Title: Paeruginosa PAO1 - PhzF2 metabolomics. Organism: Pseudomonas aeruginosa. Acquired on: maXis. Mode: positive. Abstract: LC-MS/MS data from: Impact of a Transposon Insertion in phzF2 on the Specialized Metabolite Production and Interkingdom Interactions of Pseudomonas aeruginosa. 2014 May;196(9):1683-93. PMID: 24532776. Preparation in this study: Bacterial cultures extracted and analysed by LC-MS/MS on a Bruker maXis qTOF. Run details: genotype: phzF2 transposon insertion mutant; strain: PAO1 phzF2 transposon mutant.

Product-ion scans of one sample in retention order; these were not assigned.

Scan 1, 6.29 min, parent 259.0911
103.053/6
107.963/7
108.961/5
129.073/6
130.050/100
130.085/7
131.054/10
132.054/7
132.103/26
139.961/6
162.006/6
177.007/6
210.994/6
216.120/5
228.007/5
228.124/5
234.934/8
234.955/6

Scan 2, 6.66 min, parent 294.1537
103.053/6
104.061/7
113.076/7
117.959/10
120.081/100
120.108/7
121.084/12
128.104/6
131.037/6
131.052/8
149.062/7
150.064/6
159.035/12
165.062/7
166.089/19
212.128/6
223.076/6
230.140/6

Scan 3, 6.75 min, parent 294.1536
91.055/6
103.054/19
115.967/5
120.081/100
121.082/12
129.055/7
130.049/7
131.057/7
132.097/6
140.005/6
149.058/9
159.024/7
166.088/16
167.089/5
191.880/6
194.983/5
230.136/5

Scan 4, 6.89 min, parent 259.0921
98.977/9
116.070/7
117.961/6
129.030/7
130.050/100
131.054/7
132.102/91
133.108/7
135.120/6
142.974/5
143.064/7
172.021/8
186.007/9
195.115/5
213.127/16
214.126/6

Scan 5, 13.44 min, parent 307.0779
97.029/14
100.026/5
110.032/5
128.050/5
130.090/4
135.030/12
136.062/49
137.064/6
145.109/4
147.116/5
152.057/100
153.041/6
161.066/5
176.066/6
186.134/5
187.104/5
241.152/5
305.167/5

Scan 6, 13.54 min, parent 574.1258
97.029/12
115.040/5
136.062/100
137.063/5
227.067/16
233.087/4
277.087/4
307.025/4
309.038/5
330.063/4

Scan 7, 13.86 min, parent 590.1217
97.028/17
113.032/5
135.031/6
151.049/4
152.058/100
153.055/11
227.068/11
309.035/5
310.116/4

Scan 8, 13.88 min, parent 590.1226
97.030/11
110.035/4
110.068/4
135.033/7
136.016/5
151.945/5
152.057/100
153.058/7
171.151/5
186.120/4
191.118/5
227.066/13
242.104/5
244.138/4
297.161/5
310.129/7
406.016/4
556.194/5

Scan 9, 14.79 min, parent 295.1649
95.062/5
98.031/5
103.013/7
115.963/6
119.035/9
120.079/10
121.080/5
126.097/6
129.103/8
136.062/100
164.093/13
165.063/10
165.099/7
185.175/6
193.080/5
208.027/6
233.947/5
248.165/7

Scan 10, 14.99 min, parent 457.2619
93.033/8
98.987/8
110.069/8
126.057/11
129.106/10
142.114/9
152.075/10
156.128/11
177.102/8
185.160/17
190.083/8
199.109/9
213.157/8
215.136/14
229.157/13
245.115/100
246.122/17
273.130/8

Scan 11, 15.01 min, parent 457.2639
115.046/8
175.128/7
183.150/8
185.166/17
200.090/10
201.126/12
215.142/10
216.064/7
220.093/7
227.143/7
229.150/16
245.114/100
246.120/17
247.118/13
254.141/9
277.144/8
297.154/8
345.665/8

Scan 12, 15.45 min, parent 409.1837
97.081/4
120.081/5
130.066/6
132.104/6
136.076/6
144.083/4
146.059/19
159.091/8
166.087/6
170.059/6
182.078/5
183.116/7
188.072/100
189.075/16
201.124/7
205.099/24
247.127/4

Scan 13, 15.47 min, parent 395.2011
114.057/10
116.071/18
128.108/100
129.111/16
131.087/9
136.075/17
163.099/9
166.086/13
187.151/15
188.073/13
212.129/16
229.152/20
230.139/16
230.164/12
233.149/9
248.154/10
262.174/9
311.164/10

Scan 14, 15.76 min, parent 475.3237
98.983/6
112.092/7
116.068/11
129.103/12
132.101/7
141.066/8
143.119/7
148.057/6
160.096/7
173.054/7
197.130/15
201.126/12
213.163/7
215.140/8
223.063/7
249.158/100
250.160/17
251.161/10

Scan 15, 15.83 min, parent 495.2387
97.074/6
114.092/16
120.081/8
136.078/7
141.099/7
195.147/7
198.112/13
213.161/22
215.137/7
236.118/7
241.160/7
249.157/8
259.117/100
260.115/14
297.697/7
327.180/7
378.180/7
378.207/7

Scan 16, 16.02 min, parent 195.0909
98.060/6
102.991/6
108.963/5
109.990/6
117.045/8
118.056/5
131.954/6
153.072/5
154.079/6
166.070/5
167.068/5
168.090/5
169.133/5
177.060/5
178.067/12
179.068/5
193.076/5
195.092/100

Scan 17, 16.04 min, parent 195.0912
105.045/8
108.087/9
112.911/5
141.076/5
151.052/6
152.059/6
154.075/11
167.074/6
169.063/9
178.067/14
179.069/6
193.047/6
193.075/9
195.093/100

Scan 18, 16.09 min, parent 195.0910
92.046/6
93.057/5
98.063/11
104.047/5
121.994/5
123.092/5
124.114/7
132.997/5
151.057/5
152.058/6
153.112/5
154.070/5
155.051/5
168.091/5
168.921/5
169.065/7
177.059/9
195.091/100

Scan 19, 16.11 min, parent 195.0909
93.056/5
103.056/5
107.050/5
118.052/5
119.058/7
124.041/6
124.111/7
126.037/7
140.050/6
140.948/5
151.054/10
154.075/5
167.074/5
169.064/11
178.061/12
179.067/13
193.081/6
195.091/100

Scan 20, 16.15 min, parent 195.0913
93.056/4
94.068/4
100.080/3
117.043/3
122.061/4
124.113/4
129.046/3
131.954/4
137.069/4
151.057/6
153.072/4
154.073/7
167.078/4
168.083/5
178.066/12
179.064/8
195.092/100

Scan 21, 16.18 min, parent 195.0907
112.029/6
116.939/5
117.042/4
125.073/4
135.090/4
150.054/5
151.058/3
167.070/11
168.085/4
169.071/4
176.962/4
177.056/9
178.066/10
193.071/5
195.092/100

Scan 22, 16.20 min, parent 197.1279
93.056/8
98.060/7
124.116/5
125.033/7
125.075/9
125.110/7
142.005/7
151.054/9
154.072/7
167.067/7
178.067/12
179.065/8
185.070/9
192.983/9
194.082/8
195.091/100

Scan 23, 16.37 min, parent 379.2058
97.053/9
99.054/9
110.024/11
114.091/100
115.092/16
120.083/18
128.104/11
150.093/19
166.088/13
166.121/11
172.067/11
188.070/17
216.125/21
251.154/10
253.123/11
259.170/14
264.086/10
271.060/9

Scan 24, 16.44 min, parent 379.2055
110.073/9
114.092/100
120.083/14
127.040/10
146.068/9
156.069/8
156.102/14
166.096/8
201.126/8
213.157/8
216.122/20
237.106/8
252.118/9
259.166/13
288.134/10
295.164/12
341.224/9
348.183/9

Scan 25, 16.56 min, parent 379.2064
110.072/4
114.092/100
115.096/7
120.079/4
136.078/4
150.090/12
151.097/6
196.099/4
198.115/6
213.157/5
216.124/16
234.134/4
259.167/8
295.170/6

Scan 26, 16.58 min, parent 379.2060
104.057/7
114.092/100
115.097/15
136.081/10
138.056/8
150.090/25
160.097/12
166.091/15
182.082/9
184.108/9
198.114/23
213.156/13
216.123/43
217.156/11
228.090/10
243.089/8
246.075/13
295.166/11

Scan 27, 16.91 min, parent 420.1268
111.038/9
120.084/10
139.092/11
152.057/100
153.057/10
155.009/9
185.105/9
192.101/9
199.107/9
204.119/9
210.106/9
213.015/9
213.056/10
230.113/9
238.087/10
240.097/10
270.141/11
335.657/9

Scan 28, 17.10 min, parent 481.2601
108.046/11
132.101/10
136.078/15
145.064/11
183.095/9
188.072/17
189.075/14
197.134/13
200.043/10
213.160/10
216.125/13
231.170/13
243.079/14
246.118/9
253.101/11
264.140/9
479.354/10
481.263/100

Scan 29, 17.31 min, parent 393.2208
81.040/8
112.077/55
120.082/19
128.108/100
149.025/9
159.088/8
164.108/8
184.100/12
186.113/9
197.973/10
210.016/11
214.107/13
229.160/11
230.143/14
232.119/18
270.079/9
309.177/10
368.178/8

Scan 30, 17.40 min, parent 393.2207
98.098/10
114.091/17
118.084/13
120.081/22
128.108/100
129.108/15
131.060/9
160.098/14
189.084/7
198.074/8
212.128/15
222.103/9
227.180/19
230.139/32
232.118/14
255.136/8
263.177/10
309.175/10
